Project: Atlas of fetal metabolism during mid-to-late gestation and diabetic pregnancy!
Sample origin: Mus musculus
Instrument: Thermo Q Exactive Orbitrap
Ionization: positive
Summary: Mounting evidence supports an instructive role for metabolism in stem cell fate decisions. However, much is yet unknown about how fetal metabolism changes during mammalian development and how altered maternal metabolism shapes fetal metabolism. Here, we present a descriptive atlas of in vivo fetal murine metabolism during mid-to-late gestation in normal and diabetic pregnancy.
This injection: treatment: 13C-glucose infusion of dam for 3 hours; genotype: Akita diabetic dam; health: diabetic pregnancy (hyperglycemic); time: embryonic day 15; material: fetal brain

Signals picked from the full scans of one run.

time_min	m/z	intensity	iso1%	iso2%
9.16	278.9093	2.4e4	-	-
9.16	433.0690	2.4e4	-	-
9.16	398.9929	1.7e4	-	-
9.16	353.9196	1.7e4	-	-
9.16	104.0591	1.5e4	-	-
9.16	224.1280	1.2e4	-	-
9.16	236.0730	1.2e4	-	-
9.22	275.0431	1.3e5	-	-
9.22	274.0397	1.2e5	-	-
9.22	219.0050	1.1e5	-	-
9.22	308.0739	1.1e5	-	-
9.22	276.0466	1.1e5	-	-
9.22	212.1034	9.7e4	-	-
9.22	313.0287	9.5e4	-	-
9.22	277.0499	7.7e4	-	-
9.22	237.0155	7.4e4	-	-
9.22	204.0612	7.1e4	-	-
9.22	291.0469	7.0e4	-	-
9.22	310.1119	6.1e4	-	-
9.22	282.0999	5.6e4	-	-
9.22	220.0083	5.6e4	-	-
9.22	309.0770	5.4e4	-	-
9.22	221.0115	5.2e4	-	-
9.22	314.0321	5.0e4	-	-
9.22	311.0825	4.7e4	-	-
9.22	222.0149	4.7e4	-	-
9.22	176.9613	4.5e4	-	-
9.22	315.0355	4.0e4	-	-
9.22	171.0051	4.0e4	-	-
9.22	223.0186	4.0e4	-	-
9.22	316.1326	3.7e4	-	-
9.22	293.0535	3.7e4	-	-
9.22	278.0535	3.6e4	-	-
9.22	311.1160	3.6e4	-	-
9.22	238.0188	3.6e4	-	-
9.22	239.0219	3.5e4	-	-
9.22	202.9770	3.5e4	-	-
9.22	240.0255	3.2e4	-	-
9.22	312.0865	3.2e4	-	-
9.22	266.0532	3.0e4	-	-
9.22	241.0287	2.9e4	-	-
9.22	294.0569	2.8e4	-	-
9.22	176.0916	2.8e4	-	-
9.22	292.0697	2.5e4	-	-
9.22	247.1031	2.4e4	-	-
9.22	317.0422	2.4e4	-	-
9.22	295.0605	2.1e4	-	-
9.22	219.0973	1.8e4	-	-
9.22	313.0897	1.5e4	-	-
9.22	436.0789	1.1e4	-	-
9.27	212.0133	1.9e5	-	-
9.27	184.1406	5.3e4	-	-
9.27	228.1227	5.2e4	-	-
9.27	303.0468	4.2e4	-	-
9.27	347.1665	3.5e4	-	-
9.27	160.0966	3.3e4	-	-
9.27	321.0573	2.9e4	-	-
9.27	307.9488	2.2e4	-	-
9.27	408.1058	1.8e4	-	-
9.27	198.9431	1.7e4	-	-
9.27	332.0531	1.6e4	-	-
9.27	165.1133	1.4e4	-	-
9.32	212.0605	1.8e5	-	-
9.32	231.0108	1.7e5	-	-
9.32	292.1326	1.2e5	-	-
9.32	293.1361	7.6e4	34	-
9.32	246.9847	4.3e4	-	-
9.32	428.0782	3.2e4	-	-
9.32	240.9247	2.4e4	-	-
9.32	346.1239	2.1e4	-	-
9.32	298.0219	1.9e4	-	-
9.32	289.1136	1.9e4	-	-
9.32	243.1368	1.6e4	-	-
9.32	297.1567	1.3e4	-	-
9.37	586.0943	1.9e5	-	-
9.37	587.0977	1.9e5	53	-
9.37	226.0554	1.5e5	9	-
9.37	212.1266	1.5e5	-	-
9.37	590.1079	1.4e5	20	-
9.37	333.0590	1.3e5	-	-
9.37	316.0320	7.7e4	-	-
9.37	589.1044	7.0e4	-	-
9.37	295.1493	5.5e4	-	-
9.37	589.0432	5.1e4	-	-
9.37	319.1605	2.9e4	-	-
9.37	338.0143	2.8e4	-	-
9.37	665.0375	2.5e4	-	-
9.37	502.9854	2.5e4	-	-
9.37	301.1692	2.3e4	-	-
9.37	291.1545	1.9e4	-	-
9.37	423.1819	1.8e4	-	-
9.37	706.3680	1.8e4	-	-
9.37	186.1487	1.2e4	-	-
9.37	618.4483	1.1e4	-	-
9.43	343.1912	1.4e5	-	-
9.43	315.1851	1.1e5	-	-
9.43	427.0943	9.7e4	-	-
9.43	340.1811	5.7e4	30	29
9.43	212.1358	5.0e4	-	-
9.43	312.1750	4.8e4	-	-
9.43	205.1181	1.9e4	-	-
9.43	596.1860	1.9e4	-	-
9.43	596.0606	1.8e4	-	-
9.43	314.1807	1.8e4	-	-
9.43	218.9839	1.7e4	-	-
9.43	366.0956	1.7e4	-	-
9.43	567.0612	1.4e4	-	-
9.43	174.1276	1.1e4	-	-
9.48	205.1545	2.4e5	11	-
9.48	529.9858	9.1e4	-	-
9.48	649.0210	3.4e4	-	-
9.48	605.9785	3.3e4	-	-
9.48	184.1376	3.2e4	-	-
9.48	538.0828	2.3e4	-	-
9.48	725.9242	2.2e4	-	-
9.48	681.0678	2.1e4	-	-
9.48	214.9707	2.0e4	-	-
9.48	145.1334	1.4e4	-	-
9.53	364.0644	2.0e5	15	-
9.53	212.0841	1.8e5	-	-
9.53	327.5958	1.5e5	29	-
9.53	710.2200	1.3e5	-	-
9.53	260.0525	9.6e4	-	-
9.53	400.2433	8.1e4	25	-
9.53	348.0694	7.5e4	-	-
9.53	97.9917	5.4e4	-	-
9.53	313.1747	4.1e4	-	-
9.53	912.0036	3.1e4	-	-
9.53	190.0496	2.8e4	-	-
9.53	426.9904	2.5e4	-	-
9.53	684.2540	1.8e4	-	-
9.53	290.2682	1.7e4	-	-
9.53	97.0281	1.6e4	-	-
9.53	139.0500	1.5e4	-	-
9.53	681.3540	1.5e4	-	-
9.53	206.1021	1.2e4	-	-
9.58	139.0177	1.8e5	-	-
9.58	621.4431	1.8e5	-	-
9.58	621.3175	1.6e5	-	-
9.58	621.1926	1.6e5	-	-
9.58	256.1649	1.3e5	14	-
9.58	710.3632	1.0e5	-	-
9.58	136.0616	1.0e5	-	-
9.58	546.9980	9.9e4	24	14
9.58	252.1436	6.1e4	-	-
9.58	828.2555	5.9e4	-	-
9.58	180.0442	5.9e4	-	-
9.58	513.0186	5.8e4	-	-
9.58	627.9474	5.6e4	-	-
9.58	586.9753	5.5e4	-	-
9.58	551.9506	3.6e4	-	-
9.58	828.4225	3.2e4	-	-
9.58	567.9688	3.1e4	-	-
9.58	828.5894	2.9e4	-	-
9.58	177.0504	2.5e4	-	-
9.58	681.2107	2.2e4	-	-
9.58	595.9342	2.0e4	74	-
9.58	507.6942	1.9e4	-	-
9.58	425.0445	1.8e4	-	-
9.58	596.3112	1.8e4	-	-
9.58	365.2060	1.7e4	-	-
9.58	589.0081	1.6e4	-	-
9.58	238.1796	1.5e4	-	-
9.58	426.0478	1.2e4	-	-
9.58	189.1483	1.2e4	-	-
9.64	709.9336	2.0e5	-	-
9.64	212.0865	1.8e5	-	-
9.64	710.0767	1.7e5	-	-
9.64	319.1128	1.5e5	-	-
9.64	621.5682	1.3e5	-	-
9.64	709.7902	1.2e5	-	-
9.64	267.0565	1.0e5	-	-
9.64	768.0313	7.9e4	48	39
9.64	228.1954	6.2e4	-	-
9.64	249.0460	5.1e4	-	-
9.64	621.0669	4.5e4	-	-
9.64	127.0390	4.3e4	-	-
9.64	364.0995	3.7e4	-	-
9.64	750.0681	3.4e4	-	-
9.64	98.9845	3.0e4	-	-
9.64	771.0414	2.7e4	75	-
9.64	710.6492	2.6e4	-	-
9.64	184.0054	2.2e4	-	-
9.64	246.1331	2.2e4	-	-
9.64	145.0969	2.2e4	-	-
9.64	680.9237	2.1e4	-	-
9.64	417.1607	1.9e4	-	-
9.64	545.9480	1.8e4	-	-
9.64	719.0888	1.5e4	-	-
9.64	290.0720	1.5e4	-	-
9.64	195.9768	1.3e4	-	-
9.64	158.0963	1.2e4	-	-
9.64	284.0524	1.2e4	-	-
9.64	151.1116	1.1e4	-	-
9.69	284.0831	1.8e5	-	-
9.69	283.0183	1.4e5	-	-
9.69	264.0466	1.3e5	-	-
9.69	282.0764	9.8e4	-	-
9.69	228.0256	7.3e4	-	-
9.69	244.0293	6.8e4	-	-
9.69	283.0799	6.0e4	-	-
9.69	245.0328	5.8e4	-	-
9.69	207.0053	5.5e4	-	-
9.69	231.0357	5.5e4	-	-
9.69	246.0362	5.5e4	-	-
9.69	265.0496	4.9e4	-	-
9.69	276.1951	4.7e4	-	-
9.69	521.0656	4.4e4	-	-
9.69	462.1932	3.5e4	-	-
9.69	266.0531	3.3e4	-	-
9.69	229.0288	3.3e4	-	-
9.69	472.1241	3.2e4	-	-
9.69	285.0249	3.1e4	-	-
9.69	286.0283	3.0e4	-	-
9.69	790.0063	2.9e4	-	-
9.69	484.2756	2.7e4	-	-
9.69	247.0395	2.5e4	-	-
9.69	503.1028	2.4e4	-	-
9.69	527.0858	2.3e4	-	-
9.69	525.0798	1.7e4	-	-
9.69	230.0319	1.7e4	-	-
9.74	212.1302	1.3e5	-	-
9.74	277.1024	1.1e5	16	-
9.74	621.8186	4.9e4	-	-
9.74	744.0813	4.1e4	-	-
9.74	262.1389	3.4e4	-	-
9.74	621.9444	2.9e4	-	-
9.74	289.0383	2.9e4	-	-
9.74	372.5443	1.7e4	-	-
9.74	287.0319	1.5e4	-	-
9.74	351.0679	1.2e4	-	-
9.74	247.0934	1.1e4	-	-
9.74	567.9300	1.1e4	-	-
9.79	290.1451	7.3e4	-	-
9.79	304.1607	4.8e4	-	-
9.79	383.2166	4.1e4	-	-
9.79	386.2310	3.2e4	-	-
9.79	212.0706	2.7e4	-	-
9.79	993.7053	2.2e4	-	-
9.79	993.5045	1.6e4	-	-
9.79	305.0005	1.2e4	-	-
9.84	131.1178	1.7e5	15	29
9.84	276.1549	7.7e4	-	-
9.84	305.1576	5.8e4	-	-
9.84	305.0830	5.4e4	-	-
9.84	305.2384	4.4e4	-	-
9.84	212.1397	3.0e4	-	-
9.84	565.1264	2.8e4	-	-
9.84	176.1411	1.5e4	-	-
9.84	679.2035	1.4e4	-	-
9.84	141.0908	1.0e4	-	-
9.84	186.1122	8.4e3	-	-
9.90	350.1548	2.2e5	15	-
9.90	336.1393	1.9e5	14	-
9.90	212.0113	1.6e5	-	-
9.90	287.0868	1.3e5	-	-
9.90	488.1630	1.3e5	20	-
9.90	516.1847	1.3e5	23	-
9.90	626.2140	1.1e5	-	-
9.90	647.1434	1.1e5	24	-
9.90	621.6937	8.7e4	-	-
9.90	424.1551	8.1e4	23	-
9.90	322.1235	7.0e4	-	-
9.90	812.0918	5.8e4	-	-
9.90	612.1794	5.3e4	-	-
9.90	158.0441	5.0e4	-	-
9.90	265.0556	4.4e4	-	-
9.90	446.1160	3.9e4	-	-
9.90	587.1082	3.6e4	-	-
9.90	547.1634	3.5e4	-	-
9.90	834.0698	3.4e4	-	-
9.90	394.1446	3.0e4	-	-
9.90	269.0761	2.8e4	-	-
9.90	76.2736	2.3e4	-	-
9.90	175.0822	2.1e4	-	-
9.90	175.1189	2.0e4	-	-
9.90	241.0810	2.0e4	-	-
9.90	378.1496	1.6e4	-	-
9.90	245.0773	1.6e4	-	-
9.90	183.1015	1.2e4	-	-
9.90	201.1121	1.1e4	-	-
9.90	118.0513	1.1e4	-	-
9.95	404.0245	1.8e5	10	-
9.95	290.0976	1.2e5	12	-
9.95	192.0500	1.1e5	-	-
9.95	212.0748	4.4e4	-	-
9.95	349.0612	4.0e4	-	-
9.95	187.0001	3.2e4	-	-
10.01	212.0157	7.2e4	-	-
10.01	340.0799	3.9e4	-	-
10.01	554.1411	3.5e4	-	-
10.01	221.1488	2.3e4	-	-
10.01	316.1611	2.2e4	-	-
10.01	214.0108	2.1e4	-	-
10.01	204.0267	1.5e4	-	-
10.01	156.1279	1.5e4	-	-
10.06	147.1126	1.8e5	-	-
10.06	366.1498	1.3e5	17	-
10.06	74.0970	1.0e5	-	-
10.06	613.1774	9.7e4	-	-
10.06	291.0817	7.9e4	-	-
10.06	313.0633	2.6e4	-	-
10.06	242.1574	1.1e4	-	-
10.11	238.0374	1.1e5	-	-
10.11	213.0939	7.6e4	-	-
10.11	382.1996	5.8e4	-	-
10.11	399.1436	5.7e4	28	-
10.11	212.1083	5.0e4	-	-
10.11	827.9215	4.1e4	-	-
10.11	824.2444	3.8e4	35	-
10.11	306.9374	3.6e4	-	-
10.11	612.7488	3.5e4	-	-
10.11	284.0524	1.6e4	-	-
10.11	226.1070	1.5e4	-	-
10.11	118.0686	1.3e4	-	-
10.11	394.1883	1.2e4	-	-
10.11	83.0608	1.2e4	-	-
10.11	198.1234	1.2e4	-	-
10.11	114.0551	1.1e4	-	-
10.11	118.0726	8.8e3	-	-
10.17	669.0774	1.2e5	53	54
10.17	250.0504	1.2e5	-	-
10.17	709.6465	6.6e4	-	-
10.17	308.5877	6.2e4	-	-
10.17	710.5061	5.9e4	-	-
10.17	651.1120	5.7e4	35	30
10.17	919.2324	4.6e4	98	-
10.17	930.2221	4.1e4	101	-
10.17	146.1650	3.9e4	-	-
10.17	484.1156	3.5e4	-	-
10.17	70.5706	2.9e4	-	-
10.17	931.7245	2.6e4	-	-
10.17	968.2211	2.3e4	82	-
10.17	827.7534	2.2e4	240	-
10.17	153.2877	2.1e4	-	-
10.17	320.1083	2.0e4	-	-
10.17	571.5653	2.0e4	-	-
10.17	203.1833	2.0e4	-	-
10.17	691.1349	1.9e4	-	-
10.17	754.1759	1.5e4	-	-
10.17	171.0882	1.4e4	-	-
10.17	288.9781	1.3e4	-	-
10.17	89.1078	1.2e4	-	-
10.17	185.1170	1.1e4	-	-
10.17	117.0660	9.5e3	-	-
10.22	355.0180	9.2e4	-	-
10.22	537.0979	8.9e4	39	-
10.22	590.0880	8.5e4	26	-
10.22	277.1022	6.7e4	-	-
10.22	104.0781	6.4e4	-	-
10.22	746.0959	5.4e4	33	-
10.22	212.0721	4.3e4	-	-
10.22	657.1226	4.3e4	-	-
10.22	372.0445	4.1e4	-	-
10.22	556.1366	2.7e4	-	-
10.22	380.1907	2.6e4	-	-
10.22	596.1853	1.6e4	-	-
10.22	439.2097	1.4e4	-	-
10.22	203.0715	1.3e4	-	-
10.22	617.9477	9.7e3	-	-
10.22	95.0607	9.2e3	-	-
10.27	212.1750	1.2e5	9	-
10.27	612.1260	6.6e4	-	-
10.27	188.1154	5.4e4	-	-
10.27	375.2227	4.2e4	-	-
10.27	377.0000	1.4e4	-	-
10.27	306.0925	1.0e4	-	-
10.27	710.7915	9.8e3	-	-
10.33	711.1247	1.7e5	30	-
10.33	273.1472	1.3e5	8	-
10.33	104.0976	8.1e4	-	-
10.33	733.1070	7.6e4	28	-
10.33	301.1516	5.6e4	-	-
10.33	245.0762	5.0e4	-	-
10.33	104.0926	4.8e4	-	-
10.33	204.1471	2.9e4	-	-
10.33	206.1519	2.6e4	-	-
10.33	342.2012	2.6e4	-	-
10.33	300.1911	2.2e4	-	-
10.33	388.1087	2.2e4	-	-
10.33	148.0966	2.0e4	-	-
10.33	203.1401	1.6e4	-	-
10.33	467.9961	1.1e4	-	-
10.33	749.0784	1.1e4	-	-
10.38	104.0795	1.5e5	-	-
10.38	104.1109	1.2e5	-	-
10.38	104.1101	1.2e5	-	-
10.38	104.1035	1.2e5	-	-
10.38	248.0758	9.4e4	14	-
10.38	104.1136	5.9e4	-	-
10.38	249.0711	5.1e4	-	-
10.38	104.1120	4.8e4	-	-
10.38	104.1024	3.9e4	-	-
10.38	104.0915	3.7e4	-	-
10.38	104.1017	3.5e4	-	-
10.38	397.1015	1.8e4	-	-
10.38	285.0687	1.7e4	-	-
10.38	340.0268	1.2e4	-	-
10.38	89.0714	1.1e4	-	-
10.38	150.1204	7.8e3	-	-
